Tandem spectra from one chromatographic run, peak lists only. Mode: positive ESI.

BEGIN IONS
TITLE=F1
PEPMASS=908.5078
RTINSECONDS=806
75.0274 3
146.9845 5
177.1279 3
178.0913 3
184.0727 3
242.9095 4
246.9077 4
265.1104 5
268.0067 5
285.2535 3
286.9855 3
301.1370 4
303.9919 8
305.9815 100
306.9833 15
307.9818 10
308.9799 4
368.9797 3
469.2661 4
479.2263 3
601.5211 5
639.4959 4
658.4205 3
741.4729 4
904.4904 3
905.4623 3
906.4868 20
908.5073 57
END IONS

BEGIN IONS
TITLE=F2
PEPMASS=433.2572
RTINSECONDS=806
135.1152 8
147.0835 9
148.0741 6
157.0788 10
164.9908 7
166.0956 7
189.0638 8
202.0437 7
203.1145 9
209.0734 7
216.0435 6
225.9960 7
253.9025 11
277.1073 6
308.6714 9
320.3300 7
359.1688 7
364.7205 8
374.2166 11
376.0883 8
376.2599 6
389.2395 7
390.7607 11
392.0772 8
422.6955 6
429.4810 6
431.3062 11
433.2588 100
END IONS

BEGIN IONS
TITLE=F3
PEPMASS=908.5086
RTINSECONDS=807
102.0919 3
104.1098 6
121.1045 2
147.1016 3
179.0719 2
184.0757 7
185.0186 3
188.9975 2
246.9070 3
267.9939 3
282.2285 3
283.9921 3
286.9932 2
303.9882 6
305.9798 100
306.9869 9
308.9881 3
465.2295 3
485.2707 3
603.5296 4
605.5457 3
741.4843 5
905.4288 4
905.5320 3
905.6860 3
906.4197 3
906.4940 19
908.5062 27
END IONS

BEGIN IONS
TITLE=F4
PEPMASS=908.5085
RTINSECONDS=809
95.0876 4
104.1041 5
115.0768 3
146.9826 6
184.0753 5
225.0508 4
246.9097 7
265.9911 3
271.9106 4
282.9873 3
283.9979 5
305.9814 100
306.9805 12
307.9863 13
384.7918 3
399.9845 3
494.0726 3
523.1106 5
562.2798 3
623.5054 4
638.4987 4
738.4379 3
741.4219 4
892.5082 4
904.4922 3
905.5208 6
906.4999 26
908.5078 71
END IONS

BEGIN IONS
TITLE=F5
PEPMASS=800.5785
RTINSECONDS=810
86.0957 3
101.0973 2
124.9984 5
146.9808 3
147.0644 2
184.0735 100
185.0715 4
186.0791 3
191.1472 2
267.1196 2
269.1302 2
278.2900 2
299.0620 2
302.0642 2
345.1240 2
355.0790 3
502.3257 2
507.3726 2
567.6273 2
623.5046 2
714.0062 2
784.5842 6
785.5951 3
796.5967 9
797.4921 2
797.5775 5
797.6321 4
800.5838 11
END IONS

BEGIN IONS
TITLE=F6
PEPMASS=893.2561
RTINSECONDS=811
149.0473 19
167.0521 13
184.0730 14
207.0308 10
223.0619 15
225.0656 12
266.9990 27
281.0476 27
285.0118 32
286.0120 14
297.0812 21
299.0638 50
300.0652 23
341.0203 18
342.0229 14
355.0706 100
356.0684 25
357.0565 11
358.0673 12
359.0273 28
371.1008 52
372.1012 38
373.0804 27
429.0950 14
445.1238 37
446.1186 13
503.1018 11
577.1382 10
END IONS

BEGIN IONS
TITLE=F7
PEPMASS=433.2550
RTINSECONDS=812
81.0697 7
93.0303 6
99.0853 6
101.0593 8
108.0796 6
137.0617 11
137.0930 8
154.0921 8
167.0678 6
168.9965 7
187.0048 7
198.9914 8
203.0737 6
207.1036 8
212.0626 8
218.1604 9
223.0633 6
263.0896 8
280.1366 11
280.8952 6
294.1615 7
342.2577 11
344.6795 9
363.2002 8
393.2939 7
431.3128 6
431.3718 15
433.2566 100
END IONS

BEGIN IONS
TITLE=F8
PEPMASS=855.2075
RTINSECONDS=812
148.0728 15
184.0737 100
224.0649 18
253.1400 13
268.0066 13
284.0590 12
285.0908 12
297.0785 16
299.0707 30
301.0549 16
313.1508 12
356.0671 26
357.0684 19
359.9721 12
371.0989 22
447.1101 30
478.3351 15
505.1156 16
743.0269 15
807.9918 21
809.0015 83
809.0510 27
809.9988 21
835.5976 12
851.0588 14
852.6876 16
853.5012 14
855.2073 53
END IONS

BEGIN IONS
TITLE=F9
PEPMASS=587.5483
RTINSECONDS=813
89.0595 5
136.1204 3
153.0926 5
158.0747 5
177.9993 3
179.0067 4
184.0771 4
190.8936 3
190.9159 3
197.0768 4
217.0796 4
220.0259 4
227.0553 4
229.0352 4
285.1251 4
306.9572 4
341.1505 4
369.1842 4
369.4018 5
391.1860 4
418.2171 3
431.9895 3
448.2737 4
477.3429 5
503.9323 5
520.6685 4
585.3475 4
587.5471 100
END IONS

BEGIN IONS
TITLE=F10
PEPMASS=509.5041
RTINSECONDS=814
95.0857 6
99.0402 5
121.0620 5
123.1146 5
177.0895 5
184.0743 7
207.1460 8
226.2139 13
253.2656 15
254.2496 74
255.2504 10
271.2833 16
272.2951 5
281.2956 14
282.2812 100
283.2871 23
299.3037 15
310.3157 11
336.8168 5
357.3554 10
395.1626 5
436.3290 5
474.3680 5
487.8244 6
488.8069 5
497.8624 8
507.2951 11
509.5096 80
END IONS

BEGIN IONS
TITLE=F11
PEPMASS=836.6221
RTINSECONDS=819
125.0048 8
133.1006 3
157.9819 3
184.0735 100
185.0773 17
229.9250 4
239.1241 4
245.9353 7
255.1124 3
285.0027 4
295.1105 4
323.1493 5
370.3647 4
397.0860 4
474.2803 3
575.5139 9
621.2900 4
750.8928 3
776.5840 5
780.5410 4
808.0112 7
808.6066 3
823.3196 3
832.5862 4
833.4384 3
833.5878 5
834.5828 6
836.6121 18
END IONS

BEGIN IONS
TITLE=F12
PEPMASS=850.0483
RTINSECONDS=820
109.1035 2
165.9444 4
166.8279 2
175.9890 3
184.0734 18
185.0761 3
212.9153 4
227.9269 2
244.0372 2
244.9270 4
245.9366 5
249.9004 3
299.9312 5
305.9781 2
315.9381 2
317.9355 5
320.2103 2
329.9836 2
359.9488 3
451.9588 3
516.9757 3
523.9475 3
545.2224 3
675.9824 9
807.9059 3
808.0007 100
809.0101 26
834.6089 4
END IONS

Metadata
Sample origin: Homo sapiens
Instrument: maXis 4G
Preparation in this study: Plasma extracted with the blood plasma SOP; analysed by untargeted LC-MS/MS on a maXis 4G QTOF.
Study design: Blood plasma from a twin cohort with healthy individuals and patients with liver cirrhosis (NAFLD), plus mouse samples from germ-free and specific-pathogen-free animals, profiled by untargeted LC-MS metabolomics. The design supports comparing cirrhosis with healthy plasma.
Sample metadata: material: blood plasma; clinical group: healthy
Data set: Nobel twin study blood plasma
Keywords: blood, serum, twins, NAFLD, Cirrhosis
